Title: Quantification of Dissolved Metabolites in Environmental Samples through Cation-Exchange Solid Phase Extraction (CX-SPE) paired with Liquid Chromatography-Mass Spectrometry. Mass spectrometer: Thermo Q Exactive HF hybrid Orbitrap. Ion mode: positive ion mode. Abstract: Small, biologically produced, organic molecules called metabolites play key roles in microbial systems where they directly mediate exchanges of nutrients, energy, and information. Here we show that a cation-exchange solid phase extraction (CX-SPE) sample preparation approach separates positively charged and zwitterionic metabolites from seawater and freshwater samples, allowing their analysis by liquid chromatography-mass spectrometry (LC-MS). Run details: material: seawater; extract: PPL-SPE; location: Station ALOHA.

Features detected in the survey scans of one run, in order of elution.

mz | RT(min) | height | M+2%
216.067 | 6.26 | 1.8e4 | -
78.956 | 6.26 | 1.7e4 | -
369.101 | 6.28 | 2.3e4 | -
82.946 | 6.28 | 1.9e4 | -
198.112 | 6.29 | 2.1e4 | -
354.337 | 6.29 | 2.1e4 | -
352.321 | 6.29 | 2.0e4 | -
151.073 | 6.31 | 2.3e4 | -
312.041 | 6.31 | 1.7e4 | -
89.108 | 6.32 | 1.9e4 | -
178.086 | 6.34 | 2.9e4 | -
214.144 | 6.34 | 2.2e4 | -
167.082 | 6.35 | 1.9e4 | -
300.145 | 6.35 | 1.8e4 | -
212.901 | 6.37 | 2.6e4 | -
151.033 | 6.37 | 2.6e4 | -
461.139 | 6.37 | 1.7e4 | -
195.027 | 6.39 | 9.5e4 | -
394.189 | 6.39 | 4.0e4 | -
170.118 | 6.39 | 2.9e4 | -
124.040 | 6.39 | 2.3e4 | -
208.170 | 6.40 | 2.9e4 | -
289.176 | 6.40 | 2.1e4 | -
371.229 | 6.40 | 1.9e4 | -
126.055 | 6.40 | 1.8e4 | -
250.107 | 6.40 | 1.7e4 | -
178.986 | 6.42 | 2.1e4 | -
217.069 | 6.42 | 2.1e4 | -
251.223 | 6.43 | 2.6e4 | -
354.051 | 6.43 | 2.4e4 | -
399.972 | 6.43 | 2.2e4 | -
381.110 | 6.43 | 2.1e4 | -
172.170 | 6.43 | 2.0e4 | -
102.067 | 6.45 | 2.0e5 | -
239.149 | 6.45 | 2.0e5 | -
215.104 | 6.45 | 2.0e5 | -
94.066 | 6.45 | 1.8e5 | -
217.109 | 6.45 | 1.7e5 | -
244.132 | 6.45 | 1.6e5 | -
262.142 | 6.45 | 1.6e5 | -
131.082 | 6.45 | 1.5e5 | -
139.123 | 6.45 | 1.3e5 | -
157.097 | 6.45 | 1.3e5 | -
169.097 | 6.45 | 1.2e5 | -
89.072 | 6.45 | 1.2e5 | -
143.082 | 6.45 | 1.1e5 | -
141.114 | 6.45 | 1.1e5 | -
194.129 | 6.45 | 1.1e5 | -
289.141 | 6.45 | 1.0e5 | -
318.169 | 6.45 | 1.0e5 | -
344.229 | 6.45 | 9.7e4 | -
297.158 | 6.45 | 9.6e4 | -
267.135 | 6.45 | 9.3e4 | -
302.137 | 6.45 | 9.2e4 | -
226.108 | 6.45 | 9.0e4 | -
298.177 | 6.45 | 8.6e4 | -
176.118 | 6.45 | 8.2e4 | -
278.138 | 6.45 | 7.8e4 | -
185.165 | 6.45 | 7.8e4 | -
299.161 | 6.45 | 7.7e4 | -
279.158 | 6.45 | 7.7e4 | -
153.066 | 6.45 | 7.7e4 | -
315.157 | 6.45 | 7.4e4 | -
239.103 | 6.45 | 7.4e4 | -
380.173 | 6.45 | 7.4e4 | -
96.081 | 6.45 | 7.3e4 | -
298.186 | 6.46 | 5.0e4 | -
105.070 | 6.46 | 2.1e4 | -
213.094 | 6.48 | 1.1e5 | -
112.062 | 6.48 | 8.9e4 | -
97.051 | 6.48 | 2.6e4 | -
136.076 | 6.48 | 2.3e4 | -
70.041 | 6.50 | 3.3e4 | -
313.143 | 6.50 | 3.2e4 | -
410.374 | 6.50 | 2.3e4 | -
258.243 | 6.50 | 1.7e4 | -
225.123 | 6.51 | 2.4e4 | -
613.246 | 6.51 | 2.1e4 | -
82.049 | 6.51 | 1.9e4 | -
386.181 | 6.51 | 1.8e4 | -
134.097 | 6.53 | 2.5e4 | -
234.185 | 6.53 | 2.2e4 | -
147.080 | 6.53 | 2.2e4 | -
371.229 | 6.54 | 2.1e4 | -
95.050 | 6.56 | 2.3e4 | -
323.218 | 6.57 | 3.5e4 | -
236.128 | 6.57 | 2.5e4 | -
204.124 | 6.57 | 2.2e4 | -
185.129 | 6.57 | 1.8e4 | -
111.044 | 6.57 | 1.7e4 | -
416.214 | 6.59 | 4.2e4 | -
216.096 | 6.59 | 1.9e4 | -
464.993 | 6.59 | 1.8e4 | -
373.234 | 6.60 | 1.0e5 | -
264.160 | 6.60 | 5.6e4 | -
506.206 | 6.60 | 3.4e4 | -
280.121 | 6.60 | 3.1e4 | -
195.113 | 6.60 | 2.5e4 | -
254.139 | 6.60 | 2.3e4 | -
240.123 | 6.60 | 2.2e4 | -
182.190 | 6.60 | 2.1e4 | -
216.124 | 6.60 | 2.1e4 | -
180.160 | 6.60 | 1.9e4 | -
227.183 | 6.60 | 1.8e4 | -
102.055 | 6.60 | 1.8e4 | -
212.164 | 6.62 | 2.6e4 | -
224.128 | 6.62 | 2.2e4 | -
354.051 | 6.62 | 2.1e4 | -
172.097 | 6.62 | 1.9e4 | -
309.145 | 6.62 | 1.8e4 | -
154.050 | 6.64 | 2.5e4 | -
266.174 | 6.64 | 2.5e4 | -
280.176 | 6.65 | 7.8e4 | -
164.107 | 6.65 | 2.4e4 | -
256.264 | 6.65 | 1.9e4 | -
137.082 | 6.67 | 4.9e4 | -
145.076 | 6.68 | 2.7e4 | -
237.123 | 6.68 | 2.3e4 | -
148.112 | 6.68 | 1.8e4 | -
168.066 | 6.70 | 2.6e4 | -
145.986 | 6.70 | 2.2e4 | -
227.421 | 6.70 | 1.8e4 | -
356.228 | 6.72 | 5.8e4 | -
336.147 | 6.72 | 4.0e4 | -
242.285 | 6.72 | 2.0e4 | -
194.129 | 6.72 | 1.9e4 | -
156.102 | 6.73 | 3.2e4 | -
216.066 | 6.73 | 2.5e4 | -
140.986 | 6.73 | 2.5e4 | -
422.203 | 6.73 | 2.2e4 | -
126.055 | 6.73 | 2.1e4 | -
318.300 | 6.73 | 2.1e4 | -
406.057 | 6.73 | 1.9e4 | -
422.184 | 6.75 | 8.5e4 | -
392.288 | 6.75 | 4.7e4 | -
157.170 | 6.75 | 4.6e4 | -
150.113 | 6.75 | 2.8e4 | -
297.160 | 6.75 | 2.6e4 | -
340.123 | 6.75 | 2.5e4 | -
266.139 | 6.75 | 2.5e4 | -
188.128 | 6.75 | 1.8e4 | -
253.111 | 6.76 | 4.3e4 | -
335.159 | 6.76 | 2.6e4 | -
311.160 | 6.76 | 2.3e4 | -
87.100 | 6.76 | 2.2e4 | -
91.042 | 6.76 | 2.1e4 | -
281.114 | 6.76 | 1.9e4 | -
68.050 | 6.78 | 2.6e4 | -
238.108 | 6.78 | 2.0e4 | -
183.077 | 6.79 | 2.8e4 | -
200.128 | 6.79 | 1.9e4 | -
505.120 | 6.79 | 1.9e4 | -
286.249 | 6.81 | 4.1e4 | -
438.179 | 6.81 | 3.9e4 | -
410.183 | 6.81 | 3.6e4 | -
395.216 | 6.81 | 2.6e4 | -
371.229 | 6.81 | 2.1e4 | -
431.287 | 6.82 | 1.2e5 | -
282.134 | 6.82 | 4.0e4 | -
382.201 | 6.82 | 3.5e4 | -
318.155 | 6.82 | 2.3e4 | -
288.144 | 6.82 | 2.3e4 | -
102.055 | 6.82 | 1.9e4 | -
213.160 | 6.82 | 1.9e4 | -
89.060 | 6.82 | 1.9e4 | -
137.046 | 6.84 | 1.6e5 | -
98.097 | 6.84 | 2.6e4 | -
374.237 | 6.84 | 2.6e4 | -
224.128 | 6.84 | 1.8e4 | -
60.082 | 6.86 | 3.1e4 | -
113.060 | 6.87 | 2.0e4 | -
251.103 | 6.87 | 1.9e4 | -
148.097 | 6.87 | 1.7e4 | -
126.077 | 6.89 | 3.5e4 | -
298.176 | 6.89 | 2.1e4 | -
227.184 | 6.89 | 2.0e4 | -
225.207 | 6.90 | 1.9e5 | -
199.181 | 6.90 | 1.2e5 | -
294.134 | 6.90 | 2.8e4 | -
475.297 | 6.90 | 2.4e4 | -
144.928 | 6.90 | 2.0e4 | -
227.423 | 6.90 | 1.7e4 | -
385.197 | 6.92 | 3.2e4 | -
386.181 | 6.92 | 2.2e4 | -
96.058 | 6.92 | 2.2e4 | -
512.504 | 6.92 | 2.1e4 | -
179.118 | 6.92 | 2.1e4 | -
266.174 | 6.92 | 2.0e4 | -
289.176 | 6.92 | 1.9e4 | -
176.093 | 6.93 | 2.0e5 | -
141.102 | 6.93 | 1.9e5 | -
232.119 | 6.93 | 1.8e5 | -
218.104 | 6.93 | 1.7e5 | -
180.113 | 6.93 | 1.7e5 | -
188.093 | 6.93 | 1.6e5 | -
184.108 | 6.93 | 1.6e5 | -
100.051 | 6.93 | 1.6e5 | -
229.119 | 6.93 | 1.5e5 | -
143.082 | 6.93 | 1.4e5 | -
141.074 | 6.93 | 1.4e5 | -
170.129 | 6.93 | 1.4e5 | -
144.077 | 6.93 | 1.4e5 | -
96.056 | 6.93 | 1.3e5 | -
123.055 | 6.93 | 1.3e5 | -
162.103 | 6.93 | 1.3e5 | -
195.088 | 6.93 | 1.3e5 | -
143.118 | 6.93 | 1.3e5 | -
246.135 | 6.93 | 1.3e5 | -
139.073 | 6.93 | 1.3e5 | -
239.149 | 6.93 | 1.1e5 | -
164.118 | 6.93 | 1.1e5 | -
243.135 | 6.93 | 1.1e5 | -
135.067 | 6.93 | 1.1e5 | -
227.175 | 6.93 | 1.1e5 | -
245.114 | 6.93 | 1.1e5 | -
273.146 | 6.93 | 1.0e5 | -
241.119 | 6.93 | 1.0e5 | -
153.102 | 6.93 | 1.0e5 | -
215.103 | 6.93 | 9.7e4 | -
120.056 | 6.93 | 9.5e4 | -
141.114 | 6.93 | 9.4e4 | -
121.076 | 6.93 | 9.4e4 | -
141.066 | 6.93 | 9.0e4 | -
412.390 | 6.93 | 8.7e4 | -
244.119 | 6.93 | 8.4e4 | -
255.135 | 6.93 | 8.1e4 | -
204.088 | 6.93 | 8.0e4 | -
248.114 | 6.93 | 7.9e4 | -
289.140 | 6.93 | 7.6e4 | -
217.108 | 6.93 | 7.6e4 | -
155.082 | 6.93 | 7.5e4 | -
169.097 | 6.93 | 6.9e4 | -
150.077 | 6.93 | 6.7e4 | -
244.132 | 6.93 | 6.5e4 | -
114.055 | 6.93 | 4.3e4 | -
284.125 | 6.93 | 4.3e4 | -
247.166 | 6.93 | 4.3e4 | -
153.066 | 6.93 | 4.2e4 | -
130.061 | 6.93 | 4.2e4 | -
167.082 | 6.93 | 4.2e4 | -
267.135 | 6.93 | 4.1e4 | -
354.337 | 6.93 | 3.9e4 | -
78.956 | 6.95 | 2.1e4 | -
358.162 | 6.95 | 1.8e4 | -
657.255 | 6.96 | 2.1e4 | -
398.181 | 6.98 | 9.4e4 | -
151.073 | 7.00 | 1.2e5 | -
157.083 | 7.00 | 8.3e4 | -
187.094 | 7.00 | 5.5e4 | -
252.123 | 7.00 | 3.1e4 | -
67.030 | 7.00 | 2.3e4 | -
250.144 | 7.00 | 1.8e4 | -
506.225 | 7.00 | 1.8e4 | -
139.073 | 7.01 | 1.6e5 | -
169.083 | 7.01 | 9.7e4 | -
154.050 | 7.01 | 2.4e4 | -
422.203 | 7.01 | 2.4e4 | -
410.374 | 7.01 | 2.3e4 | -
168.064 | 7.01 | 2.1e4 | -
140.082 | 7.03 | 1.9e5 | -
137.082 | 7.03 | 1.6e5 | -
154.098 | 7.03 | 1.3e5 | -
151.098 | 7.03 | 1.2e5 | -
102.067 | 7.03 | 1.1e5 | -
129.102 | 7.03 | 1.1e5 | -
114.103 | 7.03 | 1.1e5 | -
111.044 | 7.03 | 4.6e4 | -
177.113 | 7.03 | 3.8e4 | -
216.124 | 7.03 | 3.6e4 | -
368.171 | 7.03 | 3.6e4 | -
270.095 | 7.03 | 3.0e4 | -
139.018 | 7.03 | 2.1e4 | -
371.327 | 7.03 | 1.8e4 | -
239.102 | 7.03 | 1.8e4 | -
144.102 | 7.04 | 7.4e4 | -
229.155 | 7.04 | 3.5e4 | -
428.192 | 7.04 | 3.3e4 | -
313.142 | 7.04 | 2.5e4 | -
411.261 | 7.04 | 2.3e4 | -
147.080 | 7.04 | 1.8e4 | -
167.118 | 7.04 | 1.8e4 | -
297.145 | 7.04 | 1.7e4 | -
309.145 | 7.04 | 1.7e4 | -
370.186 | 7.06 | 2.7e4 | -
261.160 | 7.06 | 2.1e4 | -
237.123 | 7.06 | 2.0e4 | -
238.108 | 7.06 | 1.8e4 | -
146.081 | 7.09 | 4.7e4 | -
286.165 | 7.09 | 1.9e4 | -
146.060 | 7.09 | 1.9e4 | -
160.108 | 7.09 | 1.9e4 | -
388.197 | 7.09 | 1.8e4 | -
136.051 | 7.11 | 7.0e4 | -
152.071 | 7.11 | 5.3e4 | -
80.948 | 7.11 | 5.2e4 | -
198.149 | 7.11 | 3.8e4 | -
382.201 | 7.11 | 2.8e4 | -
68.050 | 7.12 | 2.2e4 | -
132.056 | 7.14 | 1.8e4 | -
266.139 | 7.15 | 2.4e4 | -
163.087 | 7.15 | 2.1e4 | -
180.066 | 7.15 | 1.8e4 | -
96.064 | 7.17 | 1.4e5 | -
312.202 | 7.17 | 8.9e4 | -
120.081 | 7.17 | 2.7e4 | -
121.076 | 7.17 | 2.3e4 | -
278.139 | 7.17 | 1.9e4 | -
112.062 | 7.18 | 6.6e4 | -
172.153 | 7.18 | 2.7e4 | -
122.060 | 7.18 | 2.4e4 | -
136.076 | 7.18 | 2.3e4 | -
70.041 | 7.18 | 2.1e4 | -
240.123 | 7.20 | 2.6e4 | -
85.051 | 7.20 | 2.5e4 | -
121.040 | 7.20 | 1.9e4 | -
210.149 | 7.20 | 1.7e4 | -
208.097 | 7.21 | 4.5e4 | -
371.229 | 7.21 | 3.0e4 | -
200.128 | 7.21 | 2.0e4 | -
82.066 | 7.21 | 2.0e4 | -
358.162 | 7.21 | 1.9e4 | -
146.118 | 7.23 | 2.9e4 | -
453.190 | 7.23 | 2.6e4 | -
135.044 | 7.23 | 2.3e4 | -
579.278 | 7.23 | 2.1e4 | -
406.057 | 7.23 | 1.9e4 | -
279.134 | 7.23 | 1.8e4 | -
249.124 | 7.25 | 9.0e4 | -
232.062 | 7.25 | 2.9e4 | -
369.101 | 7.25 | 2.6e4 | -
279.159 | 7.25 | 2.5e4 | -
208.170 | 7.25 | 2.0e4 | -
126.078 | 7.26 | 4.9e4 | -
220.133 | 7.26 | 2.6e4 | -
372.961 | 7.26 | 2.5e4 | -
235.108 | 7.26 | 2.3e4 | -
523.231 | 7.26 | 2.2e4 | -
265.118 | 7.26 | 2.0e4 | -
155.082 | 7.26 | 2.0e4 | -
119.090 | 7.26 | 1.9e4 | -
421.049 | 7.26 | 1.9e4 | -
181.109 | 7.26 | 1.8e4 | -
550.709 | 7.28 | 3.2e4 | -
93.034 | 7.28 | 3.1e4 | -
168.065 | 7.28 | 2.5e4 | -
330.166 | 7.28 | 2.3e4 | -
156.102 | 7.28 | 2.3e4 | -
213.160 | 7.28 | 2.1e4 | -
148.097 | 7.28 | 2.0e4 | -
283.165 | 7.28 | 1.8e4 | -
216.067 | 7.29 | 2.8e4 | -
82.945 | 7.29 | 2.2e4 | -
184.108 | 7.29 | 1.9e4 | -
680.994 | 7.31 | 2.9e4 | -
209.129 | 7.31 | 2.0e4 | -
512.504 | 7.31 | 1.9e4 | -
144.081 | 7.31 | 1.8e4 | -
180.113 | 7.31 | 1.7e4 | -
100.040 | 7.32 | 1.8e4 | -
264.123 | 7.34 | 3.2e4 | -
410.374 | 7.34 | 2.6e4 | -
226.144 | 7.34 | 2.4e4 | -
284.150 | 7.34 | 2.1e4 | -
145.076 | 7.35 | 2.7e4 | -
298.176 | 7.35 | 2.7e4 | -
206.139 | 7.35 | 2.2e4 | -
85.040 | 7.35 | 1.8e4 | -
136.076 | 7.35 | 1.8e4 | -
352.047 | 7.37 | 2.3e4 | -
336.147 | 7.37 | 2.1e4 | -
247.166 | 7.37 | 1.7e4 | -
135.067 | 7.37 | 1.7e4 | -
105.045 | 7.39 | 1.3e5 | -
117.049 | 7.39 | 6.0e4 | -
372.187 | 7.39 | 3.6e4 | -
504.124 | 7.39 | 3.5e4 | -
240.160 | 7.39 | 3.2e4 | -
158.118 | 7.39 | 2.7e4 | -
105.070 | 7.39 | 2.6e4 | -
171.085 | 7.39 | 2.5e4 | -
312.041 | 7.39 | 2.0e4 | -
280.154 | 7.40 | 3.5e4 | -
113.046 | 7.40 | 2.3e4 | -
657.255 | 7.40 | 2.3e4 | -
216.095 | 7.40 | 2.0e4 | -
256.155 | 7.40 | 1.9e4 | -
106.087 | 7.42 | 8.9e4 | -
132.056 | 7.42 | 2.6e4 | -
240.123 | 7.42 | 2.5e4 | -
224.100 | 7.42 | 2.4e4 | -
130.061 | 7.43 | 2.6e4 | -
78.956 | 7.43 | 2.0e4 | -
153.077 | 7.46 | 2.0e5 | -
141.113 | 7.46 | 2.0e5 | -
128.954 | 7.46 | 1.9e5 | -
162.103 | 7.46 | 1.9e5 | -
157.097 | 7.46 | 1.8e5 | -
229.119 | 7.46 | 1.8e5 | -
246.135 | 7.46 | 1.8e5 | -
239.149 | 7.46 | 1.7e5 | -
